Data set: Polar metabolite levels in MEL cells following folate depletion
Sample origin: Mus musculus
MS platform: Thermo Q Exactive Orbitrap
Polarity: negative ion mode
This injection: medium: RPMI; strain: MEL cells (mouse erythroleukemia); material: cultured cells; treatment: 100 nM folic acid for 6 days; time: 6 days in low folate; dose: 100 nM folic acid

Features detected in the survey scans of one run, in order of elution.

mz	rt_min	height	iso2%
94.993	14.01	2.5e5	-
204.914	14.01	5.3e4	-
125.900	14.01	5.2e4	-
555.992	14.01	4.1e4	-
222.916	14.06	6.3e4	-
134.048	14.06	5.8e4	-
288.476	14.06	3.9e4	-
139.027	14.06	3.3e4	-
237.078	14.06	2.5e4	-
172.918	14.06	2.2e4	-
110.025	14.08	2.9e5	-
609.132	14.08	2.4e4	-
210.932	14.13	2.6e4	-
310.903	14.18	3.1e4	-
227.093	14.18	2.3e4	-
314.932	14.18	2.3e4	-
90.972	14.20	4.2e5	-
101.025	14.20	3.7e5	-
254.016	14.20	3.0e5	-
135.030	14.20	2.6e5	-
105.020	14.20	2.2e5	-
96.978	14.20	1.6e5	-
156.078	14.20	8.2e4	-
156.067	14.20	3.2e4	-
175.017	14.20	3.2e4	-
236.954	14.20	3.0e4	-
251.053	14.20	2.8e4	-
220.179	14.23	3.1e4	-
309.174	14.23	2.8e4	-
120.973	14.25	1.1e5	-
111.009	14.28	4.1e5	-
101.025	14.28	4.1e5	-
117.020	14.28	3.1e5	-
99.009	14.28	2.6e5	-
173.097	14.28	9.7e4	-
235.122	14.28	2.7e4	-
177.041	14.28	2.4e4	-
95.980	14.30	2.2e5	-
174.955	14.30	1.0e5	-
251.016	14.30	5.9e4	-
188.021	14.30	3.7e4	-
94.993	14.33	3.0e5	-
288.968	14.33	9.3e4	-
258.083	14.33	7.6e4	-
556.976	14.33	5.8e4	-
279.070	14.33	3.6e4	-
385.174	14.33	2.5e4	-
242.177	14.33	2.3e4	-
369.200	14.35	4.7e5	-
293.177	14.35	4.3e5	-
347.217	14.35	2.9e5	-
105.020	14.35	2.2e5	-
174.102	14.35	2.1e5	-
154.948	14.35	1.9e5	-
232.925	14.35	1.7e5	-
156.078	14.35	1.6e5	-
173.958	14.35	1.4e5	-
115.004	14.35	1.3e5	-
213.085	14.35	1.1e5	-
182.110	14.35	7.5e4	-
134.048	14.35	6.2e4	-
251.095	14.35	5.6e4	-
257.087	14.35	5.4e4	-
197.959	14.35	4.3e4	-
221.155	14.35	4.1e4	-
347.071	14.35	4.1e4	-
578.944	14.35	3.9e4	-
565.296	14.35	3.7e4	-
531.337	14.35	2.9e4	-
277.984	14.35	2.7e4	-
154.063	14.35	2.6e4	-
543.312	14.35	2.4e4	-
277.145	14.35	2.4e4	-
157.015	14.35	2.2e4	-
111.009	14.37	3.8e5	-
235.080	14.37	1.5e5	-
521.329	14.37	1.2e5	-
178.060	14.37	9.3e4	-
391.182	14.37	8.8e4	-
253.078	14.37	4.9e4	-
102.020	14.37	3.2e4	-
391.169	14.37	2.7e4	-
155.947	14.37	2.3e4	-
229.063	14.40	1.2e5	-
236.005	14.40	1.1e5	-
173.097	14.40	1.0e5	-
505.979	14.40	9.4e4	-
138.094	14.40	9.1e4	-
211.061	14.40	7.7e4	-
173.111	14.40	6.7e4	-
271.082	14.40	4.0e4	-
173.115	14.40	3.5e4	-
130.015	14.40	3.3e4	-
369.188	14.40	2.8e4	-
173.046	14.40	2.7e4	-
76.992	14.40	2.4e4	-
485.028	14.40	2.3e4	-
110.025	14.42	3.1e5	-
94.993	14.42	3.0e5	-
379.208	14.42	6.9e4	-
252.486	14.42	5.9e4	-
357.226	14.42	5.8e4	-
190.036	14.42	4.7e4	-
295.035	14.42	4.4e4	-
127.999	14.42	3.8e4	-
279.471	14.42	3.4e4	-
373.068	14.42	2.9e4	-
208.986	14.42	2.7e4	-
359.982	14.42	2.4e4	-
317.026	14.42	2.3e4	-
355.057	14.42	2.2e4	-
559.951	14.45	3.4e4	-
385.164	14.45	2.6e4	-
238.129	14.45	2.3e4	-
407.051	14.45	2.3e4	-
138.988	14.47	3.8e4	-
293.064	14.47	2.5e4	-
205.095	14.50	6.7e4	-
301.052	14.50	6.5e4	-
104.036	14.50	4.2e4	-
125.900	14.50	4.1e4	-
239.141	14.50	3.9e4	-
537.980	14.50	3.9e4	-
163.062	14.50	3.3e4	-
174.963	14.50	2.8e4	-
233.925	14.50	2.8e4	-
175.018	14.50	2.7e4	-
134.048	14.52	7.0e4	-
335.027	14.52	3.2e4	-
347.027	14.55	6.8e4	-
235.171	14.55	2.7e4	-
281.152	14.57	2.5e4	-
319.050	14.57	2.5e4	-
235.954	14.62	2.8e5	-
255.020	14.62	2.6e4	-
117.020	14.64	2.8e5	-
313.932	14.64	1.2e5	-
170.083	14.64	2.3e4	-
96.970	14.69	3.8e5	-
116.929	14.79	2.7e5	-
134.048	14.87	4.9e4	-
90.972	14.89	3.8e5	-
116.929	14.89	3.7e5	-
95.980	14.89	1.9e5	-
125.900	14.89	3.4e4	-
505.991	14.99	2.3e4	-
212.003	15.07	2.3e4	-
96.970	15.09	3.4e5	-
112.938	15.09	4.9e4	-
116.929	15.12	3.2e5	-
134.048	15.12	4.7e4	-
89.025	15.17	4.9e5	-
298.915	15.17	5.8e4	-
125.901	15.22	2.9e4	-
94.993	15.25	3.6e5	-
105.020	15.27	1.8e5	-
220.937	15.27	3.8e4	-
134.048	15.32	4.8e4	-
95.980	15.35	1.9e5	-
96.978	15.35	1.2e5	-
144.976	15.40	1.3e5	-
121.030	15.40	1.2e5	-
116.929	15.42	2.9e5	-
95.980	15.42	1.9e5	-
238.893	15.42	6.8e4	-
111.009	15.60	2.5e5	-
318.859	15.60	4.3e4	-
89.025	15.62	4.8e5	-
110.025	15.62	2.6e5	-
96.970	15.67	3.1e5	-
99.009	15.67	1.7e5	-
96.978	15.67	1.3e5	-
134.048	15.70	4.7e4	-
95.980	15.72	1.9e5	-
90.972	15.75	3.9e5	-
122.968	15.75	1.5e5	-
125.900	15.75	2.4e4	-
148.962	15.77	2.7e4	-
90.972	15.82	3.2e5	-
96.970	15.82	3.0e5	-
320.897	15.82	4.2e4	-
101.025	15.87	3.3e5	-
96.978	15.87	1.2e5	-
105.020	15.98	1.8e5	-
90.972	16.03	3.6e5	-
99.009	16.05	2.1e5	-
130.051	16.05	7.4e4	-
134.048	16.05	5.3e4	-
121.030	16.13	1.3e5	-
125.900	16.13	2.3e4	-
110.025	16.28	2.8e5	-
134.048	16.28	4.9e4	-
90.972	16.30	3.7e5	-
101.025	16.30	3.4e5	-
111.009	16.30	2.8e5	-
99.009	16.30	1.7e5	-
94.993	16.35	4.4e5	-
116.929	16.35	3.1e5	-
96.978	16.35	1.2e5	-
90.972	16.45	3.4e5	-
